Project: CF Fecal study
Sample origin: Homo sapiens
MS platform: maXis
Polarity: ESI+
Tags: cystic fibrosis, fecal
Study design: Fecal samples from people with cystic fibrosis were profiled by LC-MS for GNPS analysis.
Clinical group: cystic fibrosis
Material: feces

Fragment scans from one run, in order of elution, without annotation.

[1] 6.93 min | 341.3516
mz	Relative
184.0747	9
236.0335	5
240.1005	5
341.3519	100

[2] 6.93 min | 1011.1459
mz	Relative
104.1068	21
459.2466	16
496.3402	3
510.3508	3
515.3088	2
518.3218	100
519.3250	25
520.3315	3

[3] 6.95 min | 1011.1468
mz	Relative
104.1068	21
105.1105	4
459.2494	18
496.3392	10
518.3204	100
519.3235	17
520.3284	8

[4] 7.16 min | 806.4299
mz	Relative
140.0701	13
152.0683	22
170.0799	8
188.0929	16
220.0351	9
294.0720	11
341.3049	100
342.3109	17
542.3202	9
560.3352	27
590.3479	10
788.4153	10
789.4287	10
806.4282	72

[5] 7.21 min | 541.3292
mz	Relative
104.1070	45
105.1115	7
146.9811	51
184.0711	9
242.2815	6
339.2875	37
357.2384	6
441.2347	12
475.2097	6
485.2630	100
486.2654	15
504.3498	9
539.3209	61
541.3255	15

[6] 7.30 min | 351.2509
mz	Relative
349.2368	11
351.2505	100

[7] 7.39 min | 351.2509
mz	Relative
349.2358	11
351.2509	100

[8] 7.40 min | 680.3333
mz	Relative
236.0378	8
337.1057	7
349.2329	19
350.2373	16
350.8266	6
351.2493	100
352.2534	34
353.2553	10
370.0800	14
680.3312	26

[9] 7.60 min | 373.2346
mz	Relative
176.1113	7
282.2805	4
299.2575	4
300.2899	5
353.3141	6
355.2828	15
356.2875	7
373.2357	100

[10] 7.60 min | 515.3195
mz	Relative
321.2336	5
515.3183	100

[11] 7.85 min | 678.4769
mz	Relative
237.1460	5
349.2366	6
351.2492	100
352.2555	24
353.2668	39
354.2699	7
363.2112	19
379.2828	12
482.3219	9
678.4705	16

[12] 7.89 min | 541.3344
mz	Relative
538.3857	5
541.3339	100

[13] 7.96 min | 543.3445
mz	Relative
104.1065	42
146.9818	24
164.9955	2
176.9977	2
198.9681	3
285.2750	3
316.9497	4
341.3036	38
342.3060	4
443.2477	4
487.2787	100
488.2825	18
529.3743	3
543.3465	12

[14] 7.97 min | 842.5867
mz	Relative
104.1074	19
146.9805	5
341.3097	6
487.2795	65
488.2828	16
489.2865	6
546.3531	100
547.3579	28
548.3533	6

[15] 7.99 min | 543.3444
mz	Relative
104.1065	51
146.9813	25
162.9433	3
184.0707	3
240.1005	3
341.3038	24
342.3065	5
443.2549	5
487.2782	100
488.2805	19
506.3605	5
541.3304	3
543.3455	10

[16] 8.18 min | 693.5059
mz	Relative
95.0837	5
98.9824	6
155.0103	42
156.0123	3
239.2371	10
283.2617	17
284.2684	5
375.2440	3
389.2693	7
393.2395	100
394.2420	18

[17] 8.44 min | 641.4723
mz	Relative
321.2353	6
343.2217	100
344.2224	22
344.2915	3
345.2018	9
345.2273	12
347.2186	4

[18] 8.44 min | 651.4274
mz	Relative
259.0606	6
321.2393	100
322.2434	30
323.2405	7
351.1599	8
351.2514	20
353.1772	14
353.2700	12
354.1849	8
369.1783	7
370.1904	7
371.1877	62
372.1914	22
651.4267	47

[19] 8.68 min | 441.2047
mz	Relative
185.0375	7
187.0250	8
253.1022	8
256.0491	8
321.1633	21
322.1671	10
323.1680	8
347.1430	10
349.1574	29
351.1581	9
367.1684	24
368.1714	10
369.1652	9
441.2049	100

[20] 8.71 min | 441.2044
mz	Relative
175.0148	7
215.0691	8
269.1010	8
321.1645	9
323.1623	10
337.2027	9
349.1592	15
351.1570	15
367.1687	17
369.1673	12
423.1969	9
423.3067	10
438.2840	8
441.2057	100

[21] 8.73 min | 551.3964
mz	Relative
149.0144	12
173.0181	12
197.1184	28
206.1240	14
243.1413	11
263.2342	8
319.1900	16
337.2035	46
338.2068	9
369.3350	70
374.2560	100
374.7598	63
375.2622	10
536.3337	12

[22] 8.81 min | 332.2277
mz	Relative
124.0866	18
149.1355	17
207.1230	18
263.2351	18
313.2768	26
332.2278	100

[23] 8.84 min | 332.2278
mz	Relative
121.1041	8
149.0652	6
149.1321	10
153.1255	10
169.1291	7
245.2235	7
246.2268	8
263.2331	25
263.2732	8
332.2278	100

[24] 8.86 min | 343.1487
mz	Relative
107.0842	9
135.1170	17
158.0146	7
163.0201	8
176.9973	6
177.0345	9
227.0901	8
277.2156	11
295.1424	8
297.1483	7
298.1489	11
323.1432	9
341.1526	100
343.1464	44

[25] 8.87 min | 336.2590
mz	Relative
121.1065	7
131.0063	6
133.1018	5
263.2326	5
317.1883	8
334.1543	8
336.2583	100

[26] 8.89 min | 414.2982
mz	Relative
147.1302	4
246.2364	4
297.1634	15
337.2753	5
395.3015	4
414.2962	100

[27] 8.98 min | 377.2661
mz	Relative
219.0430	6
263.0716	7
265.0670	12
297.1631	32
298.1662	10
299.1611	16
327.1563	7
347.2514	8
357.1868	36
358.1904	11
359.1808	18
360.1871	7
375.1953	100
377.2643	54

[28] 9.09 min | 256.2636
mz	Relative
187.9981	13
191.9935	5
256.2623	100

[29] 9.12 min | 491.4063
mz	Relative
155.0092	44
198.0523	24
322.3459	100
323.3487	17
340.3561	42
451.3172	9
476.3497	30
489.3062	35
491.4066	40

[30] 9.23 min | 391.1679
mz	Relative
117.0684	6
131.0870	6
158.9846	6
169.0077	5
171.0218	6
173.0032	6
183.0171	5
191.0349	6
215.0141	11
239.2364	11
313.2715	12
331.2838	6
389.2620	13
391.1693	100

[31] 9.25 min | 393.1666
mz	Relative
107.0829	6
133.1012	6
158.9885	8
160.9844	6
172.9992	10
174.9835	5
175.0057	5
185.0212	7
199.0194	5
251.0837	6
314.2741	5
391.1693	100
391.2786	25
393.1684	62

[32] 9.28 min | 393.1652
mz	Relative
91.0564	8
145.0998	6
147.1208	5
161.0018	5
163.0184	6
173.0005	5
183.0201	11
187.0147	5
191.0291	8
213.0440	4
227.0512	7
391.1680	100
391.2803	12
393.1664	43

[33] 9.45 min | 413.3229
mz	Relative
149.1325	5
265.2486	8
283.2597	4
339.2874	8
348.3208	5
357.2911	4
384.3003	4
394.3312	4
413.3243	100

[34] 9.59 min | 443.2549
mz	Relative
442.4290	4
443.1554	4
443.2747	100

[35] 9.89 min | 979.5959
mz	Relative
261.2188	5
264.2373	4
335.2555	9
336.2583	5
337.2728	14
338.2778	6
615.4954	13
616.5029	14
633.5043	4
683.3631	9
684.3563	6
699.3522	9
700.3627	5
979.5972	100

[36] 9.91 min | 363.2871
mz	Relative
361.2689	9
363.2857	100

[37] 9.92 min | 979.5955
mz	Relative
261.2204	7
335.2575	7
337.2755	7
338.2743	5
615.4998	6
616.5006	5
634.5054	7
683.3601	7
684.3693	5
699.3576	12
700.3615	5
701.3690	4
818.5355	4
979.5952	100

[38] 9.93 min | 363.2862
mz	Relative
361.2711	100
363.2866	51

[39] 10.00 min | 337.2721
mz	Relative
165.0879	2
247.2437	2
263.2370	2
335.2565	71
337.2709	100

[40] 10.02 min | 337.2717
mz	Relative
296.1494	4
335.2573	94
337.2706	100

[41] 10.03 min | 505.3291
mz	Relative
333.2366	5
505.3298	100

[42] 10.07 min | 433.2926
mz	Relative
120.0804	20
121.0847	5
166.0861	11
167.0888	5
390.4688	3
431.3337	4
433.2926	100

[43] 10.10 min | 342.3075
mz	Relative
243.1254	9
267.2690	17
285.2771	12
286.2775	13
299.1779	13
309.2782	16
339.2140	11
340.2720	14
342.3077	100

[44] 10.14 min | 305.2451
mz	Relative
305.1528	5
305.2445	100

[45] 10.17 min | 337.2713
mz	Relative
279.2332	4
296.1532	2
335.2558	28
335.2953	2
337.2710	100

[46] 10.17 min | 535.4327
mz	Relative
96.0802	2
207.1014	3
236.2396	3
252.2681	10
256.2609	5
264.2682	100
265.2709	5
282.2802	14
495.3747	5
502.4978	8
520.5083	57
521.5098	12
533.3795	4
535.4341	54

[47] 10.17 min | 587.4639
mz	Relative
109.0983	5
211.0408	2
306.2770	5
307.2890	4
549.4730	4
584.4055	4
585.4443	3
587.4639	100

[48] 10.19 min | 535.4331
mz	Relative
177.0508	4
190.1673	13
252.2675	17
264.2690	100
265.2729	13
279.2300	5
282.2794	30
282.3221	4
495.3774	4
502.4974	10
503.5091	7
520.5090	67
521.5127	10
535.4359	23

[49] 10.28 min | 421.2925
mz	Relative
165.0923	3
265.2561	5
421.2941	100

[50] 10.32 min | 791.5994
mz	Relative
305.2433	2
393.2993	100
394.3013	29
395.3033	4
421.2920	17
422.2961	4

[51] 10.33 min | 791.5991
mz	Relative
305.2449	2
393.2988	100
394.3012	23
395.3043	4
421.2928	12
422.2954	3

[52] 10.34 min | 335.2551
mz	Relative
161.1331	7
293.2534	7
302.2399	8
303.2405	5
333.2408	21
335.2541	100

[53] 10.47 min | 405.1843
mz	Relative
119.0859	4
146.9852	4
151.0736	8
155.0110	14
187.0183	6
188.9955	7
190.0066	10
192.0027	4
197.0422	7
227.0086	7
229.0273	11
402.2616	5
403.2809	29
405.1844	100

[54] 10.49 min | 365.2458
mz	Relative
363.2870	100
365.2457	69

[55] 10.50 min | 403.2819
mz	Relative
155.0128	11
183.0269	5
184.0729	7
229.0270	5
315.2216	5
325.3076	6
401.2638	19
403.2820	100

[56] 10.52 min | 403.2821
mz	Relative
155.0099	11
299.1750	4
301.1826	4
315.2304	8
401.2676	11
403.2813	100

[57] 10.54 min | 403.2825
mz	Relative
137.0569	5
155.0111	15
315.2291	7
369.2971	6
403.2827	100

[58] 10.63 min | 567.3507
mz	Relative
184.1674	6
225.0358	6
225.0732	26
264.2672	11
265.2695	3
271.0788	78
272.0827	5
282.2798	4
285.2447	4
546.5242	5
547.4671	5
547.5233	5
565.5664	4
567.3513	100

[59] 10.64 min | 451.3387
mz	Relative
318.2405	4
363.2868	6
449.1996	5
451.3406	100

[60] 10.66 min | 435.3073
mz	Relative
120.0786	6
166.0860	7
433.3367	4
435.3077	100

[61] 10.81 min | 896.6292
mz	Relative
252.2671	5
264.2669	13
265.2505	7
282.2792	40
283.2824	6
300.2903	15
301.2916	6
536.5023	10
554.5142	34
555.5187	11
572.5244	100
573.5268	39
574.5327	7
734.5793	8

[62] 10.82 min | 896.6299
mz	Relative
264.2686	24
265.2532	7
272.2571	7
282.2797	57
283.2821	10
300.2886	27
318.3006	6
536.5009	13
554.5134	53
555.5161	16
572.5247	100
573.5278	38
574.5320	8
896.6324	6

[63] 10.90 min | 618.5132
mz	Relative
264.2694	15
289.9363	8
290.9256	7
321.2408	17
322.2392	8
337.2575	6
393.9671	11
395.9613	6
455.9863	7
475.9907	6
540.0071	16
558.0095	8
615.4937	13
618.5129	100

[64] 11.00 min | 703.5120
mz	Relative
184.0727	100
185.0736	9
200.1211	10
250.2551	8
313.2744	10
405.2904	5
615.5261	8
665.5380	5
683.5250	9
687.5101	12
700.4842	7
701.4875	16
703.5107	63

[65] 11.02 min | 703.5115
mz	Relative
119.0902	6
184.0728	100
185.0755	10
200.1239	6
282.2747	8
310.3094	4
313.2777	6
405.2953	9
682.5239	4
699.4766	4
701.4962	8
703.5087	19

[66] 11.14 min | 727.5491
mz	Relative
124.9985	3
184.0731	100
185.0789	3
306.2748	4
313.2702	4
335.2492	4
337.2684	6
338.2676	3
355.2585	4
413.2653	11
414.2675	4
599.8607	3
691.5240	13
709.5353	4

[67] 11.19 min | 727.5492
mz	Relative
123.1172	3
124.9999	5
175.1347	3
184.0731	100
185.0775	4
313.2647	2
337.2552	3
337.2702	4
393.2976	2
691.5282	4
692.5435	4
709.5445	3
710.5386	2

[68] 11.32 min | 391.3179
mz	Relative
149.0198	2
391.3182	100

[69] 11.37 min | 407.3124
mz	Relative
95.0910	6
151.0748	8
155.0085	8
189.0906	6
205.1143	4
405.2993	13
405.3277	17
407.3130	100

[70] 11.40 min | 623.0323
mz	Relative
236.2367	21
252.2694	10
264.2683	100
265.2715	34
282.2786	16
393.9722	17
413.9731	12
415.9741	11
475.9954	9
477.9848	10
540.0014	20
604.6023	60
605.6050	52
623.0295	32

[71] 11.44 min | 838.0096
mz	Relative
133.0855	17
144.0761	31
149.0971	12
165.0893	40
166.0899	42
177.1132	12
249.1120	21
293.1369	15
555.4031	11
833.4824	15
835.0295	35
835.5312	75
836.0331	22
838.0064	100

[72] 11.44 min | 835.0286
mz	Relative
133.0855	38
144.0770	49
165.0899	55
166.0924	51
177.1118	59
188.1021	21
221.1402	16
249.1099	20
265.1074	17
293.1388	34
555.4033	19
832.5490	38
833.0508	67
835.0275	100

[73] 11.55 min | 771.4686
mz	Relative
144.0753	11
149.0943	5
165.0909	14
166.0919	9
177.1148	6
184.0741	8
188.1037	9
249.1110	4
293.1355	10
294.1432	5
760.4797	6
768.9905	40
769.4944	23
771.4679	100

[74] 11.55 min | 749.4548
mz	Relative
133.0866	5
144.0775	10
149.0954	7
165.0896	31
166.0895	18
177.1100	9
184.0722	8
188.1015	9
249.1108	11
293.1377	7
407.3087	6
746.9750	30
747.4785	25
749.4553	100

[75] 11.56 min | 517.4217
mz	Relative
135.1163	2
297.2803	4
298.2806	2
465.3997	4
498.4379	2
515.3184	2
517.4225	100

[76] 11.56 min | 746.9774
mz	Relative
133.0846	16
144.0753	46
149.0967	23
165.0903	61
166.0903	41
177.1128	16
221.1391	14
249.1150	25
265.1033	15
293.1398	20
555.4038	15
744.4955	33
744.9991	14
746.9775	100

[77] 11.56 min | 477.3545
mz	Relative
363.1739	4
474.3436	4
477.3553	100

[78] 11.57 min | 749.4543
mz	Relative
133.0845	6
144.0756	8
149.0956	5
165.0900	9
166.0892	11
177.1113	5
184.0727	5
188.1025	5
249.1094	6
293.1357	8
738.9713	5
746.9771	31
747.4783	34
749.4548	100

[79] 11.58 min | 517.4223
mz	Relative
279.2316	2
317.2422	3
319.2305	1
465.3904	3
466.3904	2
483.3962	2
497.4217	3
515.3510	5
515.4557	1
517.4214	100

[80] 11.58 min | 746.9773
mz	Relative
133.0846	27
144.0770	12
149.0962	13
165.0898	41
166.0916	27
177.1108	18
184.0723	10
188.1004	12
249.1130	22
265.1080	11
293.1357	17
744.5020	17
744.9982	17
746.9765	100

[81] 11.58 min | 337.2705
mz	Relative
109.0977	5
179.1782	5
245.2309	15
265.2473	5
296.1483	8
335.1667	7
335.2542	55
337.2717	100

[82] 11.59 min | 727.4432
mz	Relative
133.0854	4
144.0774	7
149.0952	6
165.0897	14
166.0896	8
177.1113	7
184.0737	16
249.1127	5
265.1056	4
293.1370	5
613.3409	4
724.9667	35
725.4661	18
727.4398	100

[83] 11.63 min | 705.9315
mz	Relative
144.0767	10
165.0907	23
177.1080	7
184.0733	20
221.1392	9
247.0938	6
249.1121	9
511.3725	7
702.9475	34
703.4510	28
703.5077	11
703.5687	12
703.9510	14
705.9305	100

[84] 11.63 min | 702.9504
mz	Relative
99.0439	12
144.0766	46
165.0897	37
166.0909	15
177.1108	21
184.0732	58
188.1053	12
249.1082	21
293.1395	14
480.2547	21
694.4402	15
694.9375	12
700.9719	12
702.9496	100

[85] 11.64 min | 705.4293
mz	Relative
144.0768	8
149.0948	8
165.0920	12
166.0873	8
177.1140	5
184.0733	29
249.1100	9
313.2741	5
555.4103	6
702.9550	21
703.4517	17
703.5020	8
703.5607	7
705.4280	100

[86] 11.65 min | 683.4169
mz	Relative
99.0422	7
144.0754	16
149.0942	10
165.0897	16
166.0899	9
177.1112	10
249.1122	10
339.2925	7
645.5059	13
655.3517	8
665.5309	10
680.9335	12
681.4365	23
683.4150	100

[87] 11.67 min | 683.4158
mz	Relative
133.0852	11
144.0798	11
147.1148	11
149.0978	15
165.0912	19
177.1094	15
242.2797	10
293.1396	22
645.5058	12
647.5136	12
665.5330	11
680.9462	8
681.4432	25
683.4149	100

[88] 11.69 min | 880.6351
mz	Relative
266.2844	20
267.2859	6
272.2566	13
284.2950	24
305.9831	6
520.5093	9
538.5192	81
538.6223	6
539.5244	26
540.5268	5
556.5302	100
557.5337	38
558.5312	8
718.5798	6

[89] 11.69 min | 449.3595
mz	Relative
135.1156	8
247.2388	11
248.2382	8
265.2487	15
266.2535	5
297.2739	11
298.2810	7
305.2509	6
449.3604	100

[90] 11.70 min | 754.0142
mz	Relative
125.0006	5
133.0850	7
184.0728	100
185.0770	7
203.1260	7
261.1685	3
284.7045	3
335.2567	4
339.2894	5
613.4719	6
695.4797	5
751.5223	7
752.0471	5
754.0215	4

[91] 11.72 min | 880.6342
mz	Relative
155.0098	8
266.2842	15
272.2555	11
273.2562	7
284.2914	35
285.2950	7
314.2653	7
520.5090	9
521.5079	7
538.5188	100
539.5204	54
540.5298	14
556.5271	95
557.5330	48
